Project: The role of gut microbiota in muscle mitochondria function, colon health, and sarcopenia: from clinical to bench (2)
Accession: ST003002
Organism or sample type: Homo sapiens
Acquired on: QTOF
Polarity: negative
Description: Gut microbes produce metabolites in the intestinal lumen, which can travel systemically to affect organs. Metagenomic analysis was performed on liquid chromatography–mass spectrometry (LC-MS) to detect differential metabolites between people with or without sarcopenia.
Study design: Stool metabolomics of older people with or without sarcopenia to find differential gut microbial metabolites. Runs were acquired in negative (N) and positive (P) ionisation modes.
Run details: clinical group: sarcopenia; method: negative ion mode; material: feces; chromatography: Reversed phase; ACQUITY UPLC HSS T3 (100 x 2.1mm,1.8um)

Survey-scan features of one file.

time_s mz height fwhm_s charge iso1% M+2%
729 756.994 6.5e2 3 - - -
729 696.984 5.2e2 4 - - -
729 427.236 4.7e2 7 - - -
729 674.990 1.3e3 2 1 32 33
729 334.975 7.4e2 7 - - -
729 202.987 3.8e2 5 - - -
729 618.976 3.4e2 3 - - -
729 472.969 3.0e2 3 - - -
730 848.955 1.1e3 2 - - -
730 156.982 8.6e2 7 - - -
730 174.992 7.7e2 9 - - -
730 694.960 6.4e2 3 - - -
730 930.958 3.6e2 2 - - -
730 776.964 3.2e2 3 - - -
730 492.963 2.7e2 2 - - -
730 708.940 1.3e3 3 - - -
730 632.954 1.0e3 4 - - -
730 175.962 9.0e2 6 - - -
730 790.943 7.7e2 3 - - -
730 710.937 7.0e2 2 - - -
730 554.945 5.6e2 3 - - -
730 396.958 5.3e2 4 - - -
730 177.957 4.5e2 2 - - -
730 650.930 4.5e2 3 - - -
730 428.963 4.0e2 5 - - -
730 412.986 3.4e2 6 - - -
730 728.908 3.3e2 2 - - -
730 982.897 3.2e2 2 - - -
731 474.967 1.1e3 6 - - -
731 414.928 8.8e2 3 - - -
731 368.922 8.0e2 6 - - -
731 568.926 5.5e2 3 - - -
731 570.920 5.3e2 3 - - -
731 131.973 5.2e2 7 - - -
731 386.892 4.7e2 5 - - -
731 792.939 4.6e2 3 - - -
731 634.952 4.2e2 4 - - -
731 476.963 3.9e2 6 - - -
731 588.893 3.8e2 2 - - -
731 370.919 7.1e2 5 - - -
731 238.969 7.0e2 6 - - -
731 413.912 5.0e2 6 - - -
731 415.907 4.5e2 5 - - -
731 352.942 4.3e2 8 - - -
731 263.035 3.4e2 4 - - -
732 210.930 1.3e3 9 - - -
732 212.927 9.8e2 8 - - -
732 129.024 4.7e2 7 - - -
732 316.978 4.0e2 8 - - -
732 372.915 2.7e2 2 - - -
732 388.888 5.7e2 5 - - -
733 379.962 8.4e2 9 - - -
733 361.988 6.9e2 9 - - -
733 981.014 4.0e2 15 - - -
733 389.967 2.8e2 3 - - -
733 237.950 1.1e3 7 - - -
733 381.958 5.1e2 8 - - -
733 231.978 4.3e2 6 - - -
734 270.974 9.7e2 13 - - -
734 377.966 7.9e2 10 - - -
734 346.011 5.3e2 6 - - -
734 190.980 4.3e2 5 - - -
734 372.885 4.2e2 10 - - -
734 239.946 3.9e2 6 - - -
734 151.919 3.7e2 3 - - -
734 346.877 2.9e2 4 - - -
734 510.907 2.7e2 5 - - -
735 395.939 3.3e2 5 - - -
735 352.917 9.7e2 8 - - -
735 204.000 8.4e2 7 - - -
735 150.938 5.4e2 13 - - -
735 370.889 4.6e2 7 - - -
735 101.002 3.9e2 9 - - -
736 176.986 7.2e2 13 - - -
736 350.947 6.1e2 11 - - -
736 103.977 6.0e2 7 - - -
736 214.896 5.6e2 9 - - -
736 296.899 2.8e2 5 - - -
736 188.883 5.3e2 5 - - -
736 186.886 4.5e2 7 - - -
737 61.989 1.2e3 7 - - -
737 212.902 6.7e2 7 - - -
737 276.931 6.4e2 7 - - -
737 110.984 4.6e2 7 - - -
737 178.951 4.3e2 8 - - -
738 146.966 1.3e3 5 - - -
738 129.870 5.1e2 8 - - -
738 127.873 5.0e2 15 - - -
738 194.956 1.0e3 9 - - -
738 254.949 9.6e2 8 - - -
738 274.917 6.0e2 14 - - -
738 213.906 4.9e2 6 - - -
738 190.978 3.1e2 3 - - -
738 232.870 2.8e2 5 - - -
739 240.924 9.4e2 4 - - -
739 148.968 6.0e2 8 - - -
739 206.974 4.0e2 4 - - -
739 245.895 3.4e2 2 - - -
739 215.901 3.9e2 6 - - -
739 114.948 3.2e2 3 - - -
740 191.857 1.0e3 4 - - -
740 241.217 4.9e2 10 - - -
740 170.833 4.9e2 3 - - -
740 141.937 4.3e2 6 - - -
740 168.835 3.7e2 5 - - -
740 143.868 1.4e3 4 - - -
740 145.865 1.1e3 3 - - -
740 216.880 7.0e2 3 - - -
740 218.876 5.9e2 3 - - -
740 147.861 4.9e2 3 - - -
740 232.874 3.3e2 13 - - -
741 189.861 1.1e3 4 - - -
741 177.913 7.2e2 5 - - -
742 168.913 9.3e2 8 - - -
742 172.882 7.2e2 12 - - -
742 170.910 6.3e2 6 - - -
742 208.825 4.6e2 7 - - -
742 157.863 3.1e2 5 - - -
742 250.872 2.9e2 2 - - -
742 190.852 1.0e3 5 - - -
742 166.834 9.4e2 6 - - -
742 171.889 9.4e2 4 - - -
742 955.967 7.4e2 8 - - -
742 173.886 6.5e2 3 - - -
742 92.929 5.8e2 4 - - -
742 94.981 5.4e2 4 - - -
742 146.866 5.4e2 3 - - -
742 144.870 4.9e2 2 - - -
742 182.930 4.2e2 5 - - -
743 193.816 1.1e3 22 - - -
743 198.808 5.8e2 20 - - -
743 192.850 3.9e2 3 - - -
743 94.925 3.1e2 3 - - -
743 125.873 3.0e2 3 - - -
743 294.853 3.0e2 5 - - -
744 216.854 8.8e2 5 - - -
744 97.932 8.0e2 15 - - -
744 198.907 1.2e3 17 - - -
744 241.793 8.4e2 9 - - -
744 217.869 5.7e2 7 - - -
744 161.914 3.7e2 8 - - -
744 277.770 3.3e2 7 - - -
744 279.767 2.9e2 4 - - -
745 115.921 6.3e2 9 - - -
745 218.874 4.6e2 9 - - -
745 983.990 4.5e2 36 - - -
745 201.905 3.8e2 13 - - -
745 253.846 3.8e2 11 - - -
745 245.895 1.0e3 5 - - -
746 148.967 3.8e2 11 - - -
746 243.790 6.2e2 10 - - -
747 259.816 9.1e2 11 - - -
747 134.867 5.4e2 19 - - -
747 201.835 4.2e2 9 - - -
747 199.851 3.6e2 5 - - -
747 178.952 3.1e2 3 - - -
748 101.925 5.5e2 9 - - -
748 241.217 3.4e2 12 - - -
748 97.960 3.3e2 11 - - -
748 141.017 5.1e2 13 - - -
750 161.843 3.8e2 12 - - -
750 92.929 3.5e2 9 - - -
750 217.865 3.4e2 6 - - -
751 119.947 4.8e2 23 - - -
751 210.902 3.1e2 7 - - -
751 195.933 1.3e3 19 - - -
751 981.015 2.9e2 11 - - -
752 113.989 3.6e2 21 - - -
752 297.733 2.6e2 2 - - -
753 201.889 3.9e2 5 - - -
755 223.848 8.0e2 12 - - -
755 184.884 3.3e2 8 - - -
755 173.886 3.2e2 6 - - -
755 200.905 4.2e2 16 - - -
756 146.966 1.2e3 15 - - -
756 177.845 8.8e2 12 - - -
756 179.842 8.5e2 12 - - -
756 125.874 8.0e2 13 - - -
756 196.811 4.5e2 23 - - -
756 168.887 3.3e2 5 - - -
756 127.871 5.5e2 9 - - -
756 181.839 3.8e2 6 - - -
757 122.894 5.5e2 12 - - -
757 255.861 3.2e2 4 - - -
758 181.937 3.9e2 10 - - -
758 157.863 3.2e2 20 - - -
759 82.954 6.0e2 42 - - -
759 226.824 3.5e2 10 - - -
760 260.874 2.6e2 6 - - -
761 257.924 4.8e2 21 - - -
761 245.866 3.1e2 4 - - -
761 196.885 6.6e2 10 - - -
761 209.902 2.8e2 3 - - -
761 472.771 2.8e2 5 - - -
762 183.877 4.3e2 60 - - -
762 150.938 7.4e2 22 - - -
762 336.857 5.5e2 25 - - -
762 115.921 4.5e2 9 - - -
762 118.942 3.7e2 13 - - -
762 221.824 2.8e2 3 - - -
